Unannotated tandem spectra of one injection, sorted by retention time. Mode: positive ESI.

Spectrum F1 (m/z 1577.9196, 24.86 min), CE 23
[(150.9390,841)|(168.0107,999)|(312.3359,951)|(316.0755,851)|(325.0515,839)|(489.7556,883)|(505.0510,959)|(532.1312,839)|(700.6061,969)]

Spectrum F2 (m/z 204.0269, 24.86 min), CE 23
[(55.9561,121)|(82.9204,125)|(110.1167,144)|(120.0010,119)|(127.1131,123)|(204.0270,999)]

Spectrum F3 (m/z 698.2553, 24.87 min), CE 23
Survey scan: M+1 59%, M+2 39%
[(131.8627,385)|(206.8633,415)|(221.0840,999)|(231.1464,402)|(239.0955,559)|(295.1029,620)|(299.0613,478)|(314.1595,390)|(369.1226,516)|(515.1147,483)]

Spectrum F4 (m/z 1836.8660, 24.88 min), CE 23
[(154.7135,772)|(202.8314,838)|(249.8575,767)|(282.9514,790)|(293.3981,830)|(296.7593,959)|(302.1075,756)|(303.0207,801)|(405.2781,958)|(613.4207,748)|(673.5799,816)|(1007.2794,999)|(1456.5548,955)]

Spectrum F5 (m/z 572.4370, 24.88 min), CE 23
[(159.1972,850)|(216.2237,897)|(222.7417,773)|(243.1571,999)|(299.1805,947)|(552.5154,816)]

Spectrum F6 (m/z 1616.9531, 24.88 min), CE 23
[(152.0441,580)|(187.5480,562)|(202.0656,999)|(311.9128,695)|(991.7352,565)|(1113.3572,643)|(1213.0807,582)|(1477.5151,702)]

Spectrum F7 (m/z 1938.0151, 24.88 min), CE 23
[(162.0599,839)|(164.5396,907)|(207.4984,981)|(227.3786,860)|(337.5558,999)|(501.6004,914)]

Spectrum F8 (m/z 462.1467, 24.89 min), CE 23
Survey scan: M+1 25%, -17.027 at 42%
[(59.8962,955)|(119.0821,815)|(144.9209,792)|(236.8957,889)|(319.3846,812)|(382.7066,999)|(415.0998,929)]

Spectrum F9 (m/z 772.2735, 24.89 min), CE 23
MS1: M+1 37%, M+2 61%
[(80.9478,999)|(100.0463,656)|(104.1157,720)|(107.9664,804)|(240.2682,808)|(393.4209,790)|(393.4621,683)|(484.1829,729)|(560.2433,746)]

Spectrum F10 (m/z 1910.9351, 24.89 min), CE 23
[(155.3252,722)|(562.8326,820)|(798.8499,672)|(851.7809,772)|(880.0965,820)|(1102.2421,892)|(1119.4203,777)|(1281.5514,802)|(1281.7340,855)|(1322.5801,847)|(1389.2550,819)|(1424.7057,790)|(1701.2844,999)|(1856.3376,859)]

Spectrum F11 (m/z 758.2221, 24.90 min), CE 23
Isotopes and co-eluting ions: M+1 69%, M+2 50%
[(89.9597,55)|(118.8414,56)|(149.0450,147)|(167.0549,79)|(207.0331,56)|(221.0847,198)|(225.0425,96)|(239.0958,149)|(253.9435,64)|(281.0510,406)|(295.1039,82)|(299.0617,999)|(306.2318,51)|(355.0700,502)|(359.0287,399)|(415.0369,472)|(429.0887,738)|(439.1931,59)|(503.1072,654)|(688.8129,65)|(758.2197,175)]

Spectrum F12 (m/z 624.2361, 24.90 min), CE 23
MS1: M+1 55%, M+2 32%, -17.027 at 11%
[(77.1090,783)|(79.1153,834)|(86.0283,696)|(91.9145,706)|(130.1258,763)|(234.8848,665)|(239.0947,999)|(244.1585,687)|(244.2477,791)|(253.1856,706)|(360.0536,707)]

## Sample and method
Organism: Homo sapiens
MS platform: Thermo Orbitrap Exploris 240
Material: cultured fibroblast cells
Strain: HFF-hTERT fibroblasts
Time: 48 hours post infection
Treatment: mock infection
Run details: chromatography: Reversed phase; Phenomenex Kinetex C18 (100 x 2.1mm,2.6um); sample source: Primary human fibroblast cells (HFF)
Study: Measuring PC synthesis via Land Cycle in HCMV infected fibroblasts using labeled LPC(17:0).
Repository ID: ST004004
